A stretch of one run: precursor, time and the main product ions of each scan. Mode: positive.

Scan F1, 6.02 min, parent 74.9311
[74.9308(1000) 74.9762(7) 75.0018(268) 75.0439(149) 75.0846(5)]

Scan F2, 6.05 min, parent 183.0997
[68.9818(160) 70.0652(79) 82.9822(59) 90.9049(128) 92.0131(67) 95.0791(110) 118.9202(334) 122.9767(172) 124.9630(67) 132.9016(102) 132.9788(110) 136.9314(1000) 147.0103(94) 147.0397(83) 150.9097(84) 165.0368(103) 183.0986(78)]

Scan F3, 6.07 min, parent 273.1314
[84.9588(119) 113.0585(65) 124.9913(134) 137.0564(88) 142.9161(19) 152.9811(67) 153.0225(93) 164.8694(54) 165.0222(86) 180.8898(74) 194.0118(50) 194.9500(97) 211.8945(132) 222.9263(81) 222.9690(103) 226.9005(19) 236.9370(37) 247.0636(28) 254.8993(73) 255.0719(84) 266.1080(30) 273.1312(1000)]

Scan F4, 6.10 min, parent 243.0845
[105.0515(191) 129.0098(230) 139.0625(650) 140.9615(286) 140.9726(215) 165.9382(577) 178.8895(138) 178.9501(191) 180.9298(397) 183.1069(262) 192.9325(346) 192.9926(235) 196.8696(329) 196.9159(417) 196.9891(425) 197.0777(322) 206.9318(225) 211.8948(179) 214.9482(235) 224.9110(491) 225.1084(403) 243.0819(1000)]

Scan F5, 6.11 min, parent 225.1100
[102.9513(186) 108.0324(334) 110.9993(104) 112.9704(145) 120.9063(166) 124.0481(59) 129.0636(85) 134.9582(149) 146.0309(149) 146.9560(131) 160.9411(225) 167.0012(202) 169.9160(141) 172.9368(304) 178.9085(71) 178.9513(133) 179.0638(192) 188.9097(417) 190.9462(202) 192.9408(1000) 207.0653(148) 225.1084(680)]

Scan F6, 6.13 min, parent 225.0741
[56.9633(214) 84.9584(136) 109.0301(99) 110.9685(391) 118.9223(215) 120.9937(125) 139.0534(373) 139.0766(64) 146.9344(108) 148.9468(42) 153.0227(146) 157.0515(116) 160.9391(523) 164.8925(68) 165.8973(271) 175.0389(203) 178.9935(57) 183.0890(132) 188.9356(113) 192.9080(77) 192.9410(1000) 225.0732(382)]

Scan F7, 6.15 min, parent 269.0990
[85.0278(143) 110.0718(127) 154.9590(225) 155.0664(210) 160.8982(390) 162.8288(116) 162.9338(119) 164.8300(179) 172.9856(137) 181.0827(119) 181.8951(200) 192.9411(229) 200.9598(168) 204.8894(131) 206.9096(135) 211.0953(130) 218.8434(140) 218.9320(236) 218.9743(113) 222.9170(162) 250.9057(185) 269.1002(1000)]

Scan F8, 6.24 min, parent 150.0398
[72.9363(99) 84.9587(447) 85.9584(56) 87.9595(142) 102.0156(216) 102.9476(504) 104.9664(172) 116.9854(640) 117.9721(693) 117.9883(913) 119.9877(472) 122.0131(342) 131.9504(242) 132.0238(117) 136.9292(125) 140.9473(209) 150.0396(1000)]

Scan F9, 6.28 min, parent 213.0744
[61.9756(98) 73.0616(520) 84.9596(469) 99.0427(544) 122.9704(170) 127.1131(237) 133.0055(1000) 133.9122(242) 134.9407(481) 144.9377(150) 147.9093(546) 150.9675(217) 157.9582(311) 158.0083(48) 162.9366(315) 163.0138(199) 177.0322(175) 180.8772(459) 180.9837(271) 213.0713(253)]

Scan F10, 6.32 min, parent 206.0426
[137.1102(5) 173.9850(48) 174.0141(41) 174.0246(22) 188.0060(22) 188.9433(38) 206.0429(1000)]

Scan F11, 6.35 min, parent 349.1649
[136.0735(21) 248.8988(15) 252.8566(19) 298.8521(18) 298.9033(16) 305.1572(143) 317.1207(55) 331.1170(13) 331.1538(316) 349.1646(1000)]

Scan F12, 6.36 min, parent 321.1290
[145.0188(206) 187.0209(41) 189.0426(458) 201.9360(133) 215.0599(349) 220.8829(104) 233.0695(919) 256.9385(75) 261.9254(57) 270.9094(143) 270.9669(46) 275.0808(80) 276.8627(40) 277.0954(822) 302.9555(67) 303.1427(343) 304.1615(88) 321.1283(1000)]

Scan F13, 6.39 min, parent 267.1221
[58.0643(98) 84.9570(348) 85.9634(119) 123.0407(252) 136.9305(378) 161.0902(197) 162.9429(137) 179.1016(1000) 187.1068(95) 191.0624(339) 198.9595(113) 203.0996(116) 206.8986(398) 209.0793(984) 210.2416(60) 214.9023(46) 216.8231(299) 216.9408(167) 220.8786(90) 231.0956(124) 231.9119(62) 249.1128(346)]

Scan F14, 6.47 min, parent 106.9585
[56.9642(51) 59.0072(885) 60.9846(50) 74.9306(1000) 75.0018(389) 76.9236(70) 77.0042(61) 77.0180(130) 84.9588(87) 87.9531(64) 88.9526(172) 88.9632(106) 89.0170(293)]

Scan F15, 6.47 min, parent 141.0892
[60.9757(90) 67.0036(104) 68.9833(415) 76.9275(1000) 79.0139(291) 80.9942(719) 108.9279(217) 108.9730(562) 124.9904(113)]

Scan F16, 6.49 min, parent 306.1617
[89.0569(84) 250.8536(146) 250.9129(12) 256.9345(54) 268.9214(19) 273.8345(30) 273.9095(86) 274.0293(22) 274.8460(67) 274.9060(84) 281.8704(75) 288.0600(42) 288.0824(9) 288.8845(20) 288.9358(73) 288.9841(34) 297.8780(197) 306.1602(1000)]

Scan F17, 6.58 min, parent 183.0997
[59.9408(11) 95.0498(8) 101.0378(11) 118.9172(47) 132.8869(17) 132.9755(12) 136.9302(181) 136.9827(47) 150.9984(27) 151.0333(105) 163.0141(58) 164.9707(23) 165.0130(43) 165.0403(45) 165.0894(22) 183.0998(1000)]

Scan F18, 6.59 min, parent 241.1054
[84.9593(1000) 85.0271(219) 96.9350(528) 131.0474(403) 132.9836(113) 136.9294(565) 143.9428(181) 149.9538(227) 153.0887(521) 157.9529(615) 161.0333(261) 167.8963(812) 172.9321(323) 188.9057(367) 190.9691(584) 205.0801(232) 208.8610(160) 208.9505(308) 222.9148(541)]

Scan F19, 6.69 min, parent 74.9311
[50.9724(121) 51.0008(5) 65.9768(111) 74.9308(1000)]

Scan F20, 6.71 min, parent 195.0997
[74.9298(77) 84.9607(1000) 116.9882(50) 122.9642(119) 128.9578(45) 132.0821(47) 133.0053(121) 133.0662(71) 133.9137(61) 133.9369(109) 144.9392(78) 147.0203(130) 148.9620(112) 158.8964(66) 162.9560(155) 163.0047(57) 174.9655(61) 177.0277(43) 195.1031(55)]

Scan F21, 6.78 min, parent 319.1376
[84.9595(84) 122.8747(62) 167.0023(51) 169.9867(111) 206.9539(67) 223.0273(60) 229.0984(61) 230.9536(60) 240.9165(126) 246.8501(93) 250.9123(204) 258.8306(54) 268.8777(144) 268.9182(332) 282.8318(79) 282.8561(225) 282.8737(127) 282.9616(104) 283.8846(52) 287.1124(1000) 288.1087(67) 319.1385(974)]

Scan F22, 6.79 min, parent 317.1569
[130.0981(100) 152.0298(66) 172.9722(54) 188.0699(72) 199.0736(55) 220.9731(68) 221.0501(106) 229.0230(63) 234.9277(38) 236.8570(64) 240.8653(88) 248.9053(108) 249.9100(47) 262.8510(95) 266.9486(42) 272.1750(41) 280.8977(96) 281.0079(52) 284.8820(59) 285.9686(51) 298.9790(46) 317.1579(1000)]

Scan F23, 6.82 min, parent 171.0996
[101.0060(14) 106.9583(17) 122.9652(25) 134.9413(24) 134.9543(41) 140.0470(27) 140.1394(20) 146.9405(45) 152.9818(35) 153.0313(251) 162.0705(40) 171.1001(1000)]

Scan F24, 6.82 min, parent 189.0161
[56.9634(661) 84.9583(746) 114.9172(291) 117.0748(644) 118.9622(1000) 129.0143(436) 138.0520(930) 140.9357(345) 145.0119(165) 156.9966(232)]

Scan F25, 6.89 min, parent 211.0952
[164.9677(14) 178.9133(39) 178.9599(12) 179.9560(27) 192.8497(8) 192.9387(21) 192.9613(36) 196.2183(7) 211.0949(1000)]

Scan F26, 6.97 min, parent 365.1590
[72.0819(38) 136.0650(11) 145.0162(31) 148.0293(32) 189.0438(48) 200.1041(36) 233.0719(90) 259.0843(31) 277.0957(117) 284.9397(36) 301.1293(15) 302.0739(14) 302.8897(23) 303.1110(10) 307.1209(17) 315.8357(12) 316.8446(12) 321.1208(140) 333.1536(83) 347.1613(46) 349.9626(30) 365.1542(1000)]

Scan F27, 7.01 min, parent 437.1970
[56.0480(27) 238.1127(44) 253.9725(23) 263.1064(19) 265.1518(15) 275.0641(18) 277.0824(17) 289.0136(26) 293.1525(41) 346.7968(27) 353.2951(22) 364.8328(58) 369.8501(18) 375.1794(332) 376.1907(33) 391.1461(29) 393.1886(40) 400.9231(23) 419.1875(161) 420.1864(23) 432.1215(15) 437.1981(1000)]

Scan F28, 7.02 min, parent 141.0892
[58.9523(157) 76.9277(1000) 79.0124(242) 84.9603(256) 95.0333(60) 96.9268(51) 97.9680(149) 109.0050(50) 109.0255(100) 122.8739(55) 122.9526(191)]

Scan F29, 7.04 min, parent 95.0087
[64.9966(47) 75.0003(9) 76.9276(25) 84.9594(71) 92.9927(188) 95.0089(1000)]

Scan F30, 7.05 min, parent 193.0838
[84.9596(1000) 100.9983(367) 115.0036(122) 117.0324(42) 128.9653(229) 131.0098(344) 135.0083(70) 147.0022(59) 150.1332(141) 154.9707(112) 158.9100(340) 160.9794(53) 161.0185(459) 174.9601(137) 178.9321(232) 193.0830(998)]

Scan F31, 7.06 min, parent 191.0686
[58.9603(512) 84.0423(538) 84.9566(174) 87.0411(72) 98.9830(185) 112.9928(478) 120.9543(712) 127.0083(336) 130.9972(619) 131.0091(369) 136.9271(267) 140.9202(486) 144.9372(509) 144.9587(692) 154.9699(395) 172.9324(1000) 172.9826(508) 173.0540(44) 181.2262(55)]

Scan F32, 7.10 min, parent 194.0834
[76.0404(139) 91.0542(76) 176.0694(16) 176.1420(26) 176.9692(21) 177.9074(24) 194.0812(1000)]

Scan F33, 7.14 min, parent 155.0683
[57.0319(88) 64.9963(63) 69.0675(49) 76.9266(64) 76.9959(325) 84.9587(91) 90.9021(397) 90.9803(290) 92.9922(268) 95.0084(1000) 95.9691(69) 106.9528(96) 109.1021(49) 118.9201(153) 118.9623(42) 122.9285(84) 123.0011(77) 124.9650(104) 136.9310(133) 137.0099(52)]

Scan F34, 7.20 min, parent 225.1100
[74.9311(240) 76.0372(435) 84.9593(867) 116.9304(648) 120.0784(268) 128.9416(188) 131.0336(776) 134.0300(579) 156.9535(481) 160.9415(646) 165.0135(361) 174.9941(575) 176.9303(251) 178.9871(592) 180.9151(523) 189.9652(225) 192.8896(235) 192.9369(431) 192.9626(173) 196.9055(851) 206.8856(362) 225.1100(1000)]

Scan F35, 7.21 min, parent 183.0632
[84.9604(130) 86.9646(68) 92.9950(62) 95.0882(172) 106.9826(79) 118.9195(469) 118.9644(406) 121.0125(151) 122.9258(64) 132.9020(109) 133.0271(459) 135.0076(97) 136.9323(1000) 137.0239(81) 137.0602(86) 138.9715(62) 146.9607(87) 150.9653(182) 150.9948(111) 151.0571(68) 158.9148(68) 164.8711(55)]

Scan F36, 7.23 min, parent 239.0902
[84.9595(1000) 88.9533(205) 102.9959(182) 113.0335(111) 128.9985(45) 134.8878(101) 143.0403(174) 157.0206(238) 160.9346(74) 162.8904(50) 179.0671(57) 188.9415(500) 192.9124(43) 192.9611(199) 193.0948(46) 202.9634(115) 205.0822(214) 206.9570(256) 239.0918(816)]

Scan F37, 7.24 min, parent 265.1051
[106.0632(259) 106.0934(17) 143.0873(38) 144.9886(273) 158.9987(342) 177.0910(237) 177.1228(34) 179.0670(237) 179.1038(16) 182.9388(67) 189.1641(186) 199.9064(160) 204.9139(224) 210.9120(38) 214.9232(124) 214.9457(144) 219.0227(30) 246.9261(27) 247.0948(222) 247.1386(102) 265.1053(1000)]

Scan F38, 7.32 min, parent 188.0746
[58.9946(334) 81.0717(238) 84.0812(1000) 84.9605(147) 86.0059(89) 86.9913(259) 105.0006(141) 108.0788(49) 113.0259(62) 114.0331(55) 139.9727(54) 142.0671(303) 143.9554(112) 150.8682(65) 155.9015(112) 160.0388(41) 169.9125(213) 169.9581(94) 188.0771(624)]

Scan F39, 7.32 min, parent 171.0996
[74.9297(105) 81.0329(731) 81.0740(41) 92.9450(167) 116.9275(167) 121.0060(1000) 122.9670(836) 122.9971(57) 134.9450(412) 134.9769(41) 135.0222(801) 140.9670(209) 143.9399(168) 152.9814(316) 171.0985(355)]

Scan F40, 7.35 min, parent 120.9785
[56.9655(44) 61.0412(77) 63.0011(44) 74.9992(60) 76.9267(41) 84.9606(254) 88.9526(1000) 89.0180(45) 91.0330(54) 92.8992(55) 93.0134(268) 102.9703(147) 103.0066(181) 111.9803(43)]

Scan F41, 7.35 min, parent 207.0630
[70.9810(401) 76.9282(234) 84.9585(981) 91.0552(407) 100.9903(545) 118.9234(141) 120.0638(224) 122.9313(376) 129.0006(221) 136.9262(157) 140.9333(1000) 156.9529(145) 158.9590(453) 160.8917(233) 160.9928(217) 162.8970(428) 163.0717(118) 178.9330(274) 179.0695(293) 186.9120(134) 188.9053(260) 207.0597(220)]

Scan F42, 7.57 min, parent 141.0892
[68.9838(43) 76.9279(127) 82.9406(15) 84.9597(37) 97.0292(66) 101.9477(62) 108.9545(198) 109.0253(253) 112.9403(13) 123.0085(30) 131.9587(69) 141.0886(1000)]

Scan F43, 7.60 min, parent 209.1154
[84.9583(1000) 85.0187(101) 121.0992(143) 128.9629(228) 130.9855(89) 132.9617(180) 140.9613(596) 146.9599(458) 152.1263(84) 164.9460(524) 172.9557(132) 176.9600(587) 190.8573(311) 190.9349(444) 209.1127(907)]

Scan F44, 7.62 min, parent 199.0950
[84.9600(1000) 88.9549(494) 94.9359(153) 120.9527(188) 120.9643(63) 121.0742(84) 134.9418(375) 135.0209(373) 138.9676(368) 148.9469(197) 150.9685(652) 151.0089(44) 152.8993(435) 152.9199(99) 154.8615(178) 163.1304(104) 166.9541(906) 166.9931(740) 168.9854(135) 176.9525(258) 180.9764(373) 199.0937(198)]

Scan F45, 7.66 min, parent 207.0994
[59.0519(394) 84.9606(1000) 116.9419(157) 122.0850(399) 124.9632(553) 127.9536(176) 132.9567(334) 134.9421(151) 142.9814(562) 156.9502(295) 156.9629(305) 162.9076(134) 174.9374(191) 174.9754(349) 174.9968(426) 175.0269(433) 176.1429(547) 176.9795(267) 178.9319(152) 185.8643(176) 189.0862(145) 207.0990(282)]

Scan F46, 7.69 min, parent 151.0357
[72.9859(62) 73.0050(98) 83.0081(55) 84.9596(152) 86.9633(142) 88.9989(214) 90.9950(55) 93.9702(86) 94.9255(50) 95.0067(49) 103.0139(1000) 116.9318(129) 119.0077(211) 121.0083(45) 124.9910(78) 133.0257(366)]

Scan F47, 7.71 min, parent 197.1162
[76.9274(304) 84.9575(583) 102.9672(57) 116.9077(422) 117.0291(165) 118.9206(1000) 132.9774(128) 133.0239(178) 133.0631(279) 133.1300(44) 136.9303(457) 146.9357(522) 146.9627(346) 147.0036(403) 148.9856(229) 150.9053(238) 164.9366(135) 165.0485(168) 170.9323(297) 178.8964(156) 178.9873(256)]

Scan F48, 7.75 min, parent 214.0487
[55.9347(269) 84.9605(1000) 85.0092(55) 118.8938(50) 119.0484(495) 136.0149(530) 136.0277(238) 136.9300(480) 140.9167(284) 147.8333(59) 151.9223(919) 185.9440(158) 192.9462(98) 196.9875(849)]

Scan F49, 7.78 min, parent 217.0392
[56.9659(381) 84.9600(1000) 98.9744(52) 109.0312(91) 127.0031(41) 127.0591(42) 143.0356(56) 143.0694(57) 152.9042(52) 153.0224(95) 153.0898(48) 166.9933(280) 180.9212(107) 184.9505(99) 184.9687(60) 185.0205(40) 186.9633(44) 198.9794(44) 217.0412(97)]

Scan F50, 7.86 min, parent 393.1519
[196.0778(75) 214.9242(108) 221.1206(102) 233.0674(55) 234.0746(109) 250.9131(167) 251.1331(43) 266.1272(101) 268.9980(48) 278.8677(78) 284.8694(70) 286.8261(45) 303.8525(39) 304.8392(56) 323.8214(127) 328.8821(64) 342.8067(57) 343.9341(60) 361.1837(134) 374.8984(49) 375.1593(193) 393.1546(1000)]

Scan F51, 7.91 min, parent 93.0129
[60.9516(43) 60.9847(57) 62.9887(33) 68.9812(61) 75.0033(280) 78.9945(57) 84.9592(134) 90.9973(116) 93.0130(1000)]

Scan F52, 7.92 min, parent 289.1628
[58.0646(133) 81.0318(87) 90.9780(144) 112.9927(113) 126.0893(141) 173.0677(55) 203.0589(100) 210.9566(54) 211.0234(92) 215.0876(81) 220.8856(117) 220.9144(62) 234.2557(52) 234.9220(65) 238.9116(121) 238.9344(272) 243.1080(144) 244.8827(167) 252.9081(80) 270.9113(119) 271.1193(114) 289.1621(1000)]

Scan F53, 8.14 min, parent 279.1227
[58.9575(177) 90.9767(242) 121.0482(131) 149.0798(172) 157.0532(160) 167.0687(343) 170.9243(263) 171.1104(129) 174.9724(136) 186.9265(203) 202.9029(162) 214.9176(267) 214.9393(199) 214.9969(277) 215.0121(305) 218.9585(276) 221.0731(222) 224.9883(158) 232.9600(149) 242.9359(449) 263.1761(257) 279.1216(1000)]

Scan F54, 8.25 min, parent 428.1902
[70.0636(42) 184.0723(46) 201.0400(65) 203.0509(143) 212.0580(45) 238.0856(61) 248.1249(1000) 248.9648(47) 249.1330(46) 250.1404(191) 256.1205(46) 279.0592(46) 308.1386(90) 337.1631(56) 347.0781(50) 347.9086(66) 355.2146(77) 378.0062(41) 386.7921(63) 392.8515(55) 392.8810(47) 428.1866(306)]

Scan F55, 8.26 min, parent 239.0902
[83.0861(93) 105.0120(69) 131.0824(163) 174.8475(96) 174.8679(32) 175.0759(15) 180.8936(35) 188.9040(153) 188.9451(176) 188.9811(178) 207.0763(23) 210.9713(71) 239.0891(1000)]

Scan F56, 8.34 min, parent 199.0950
[84.9588(673) 84.9724(207) 100.9735(295) 116.9313(483) 120.9500(246) 120.9880(122) 123.0130(189) 123.0837(251) 124.9405(411) 132.0996(235) 134.9415(265) 138.0527(570) 138.9625(630) 140.1451(149) 148.9347(256) 150.9643(135) 152.9778(251) 166.9389(451) 166.9569(1000) 180.9179(342) 181.0146(263) 181.1217(190)]

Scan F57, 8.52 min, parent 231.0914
[57.0685(70) 84.9602(1000) 102.9682(92) 111.1165(102) 118.9198(76) 123.9887(73) 129.0534(99) 138.9667(51) 140.9988(84) 153.0935(47) 154.9194(66) 154.9452(131) 166.9602(353) 166.9987(64) 180.9415(166) 180.9745(195) 185.0825(51) 188.1420(66) 198.9396(104) 212.9485(142)]

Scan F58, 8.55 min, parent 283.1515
[70.0687(47) 104.9856(73) 132.0792(158) 139.0356(81) 139.0740(174) 161.0897(43) 190.8608(123) 195.1389(97) 200.9066(86) 204.9050(81) 204.9824(53) 214.9417(76) 215.9460(141) 216.9390(65) 218.9356(60) 222.8914(65) 222.9389(61) 228.9044(98) 232.9579(121) 246.9646(68) 251.1266(66) 283.1512(1000)]

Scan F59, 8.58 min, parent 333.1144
[84.9592(32) 124.9916(252) 140.1403(105) 145.1049(115) 157.0194(83) 157.0357(21) 169.0865(137) 195.0421(202) 197.1237(109) 226.9914(43) 233.1031(80) 238.9314(32) 248.8808(123) 257.1169(136) 264.9206(125) 270.9094(91) 277.8755(120) 282.8511(210) 282.9182(129) 283.0657(53) 314.8277(56) 333.1138(1000)]

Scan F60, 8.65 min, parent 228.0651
[55.9340(242) 68.9836(311) 68.9923(135) 76.9790(304) 82.0693(196) 87.9559(797) 93.0282(229) 107.0878(638) 109.0992(235) 125.9714(61) 141.1127(493) 152.9773(468) 154.0531(251) 154.1094(386) 165.9365(1000) 166.9295(330) 177.9126(910) 177.9769(213) 178.9740(195) 195.9453(509) 198.9990(486) 228.0633(229)]

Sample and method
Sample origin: Mus musculus
Mass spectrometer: 6545 Q-TOF LC/MS
Run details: extract: chloroform-methanol-water (1:3:1); latitude and longitude as deposited: 40.00 N, 83.02 W; health: ARDS model; treatment: LPS-induced ARDS, no EV; material: bronchoalveolar lavage fluid
Project: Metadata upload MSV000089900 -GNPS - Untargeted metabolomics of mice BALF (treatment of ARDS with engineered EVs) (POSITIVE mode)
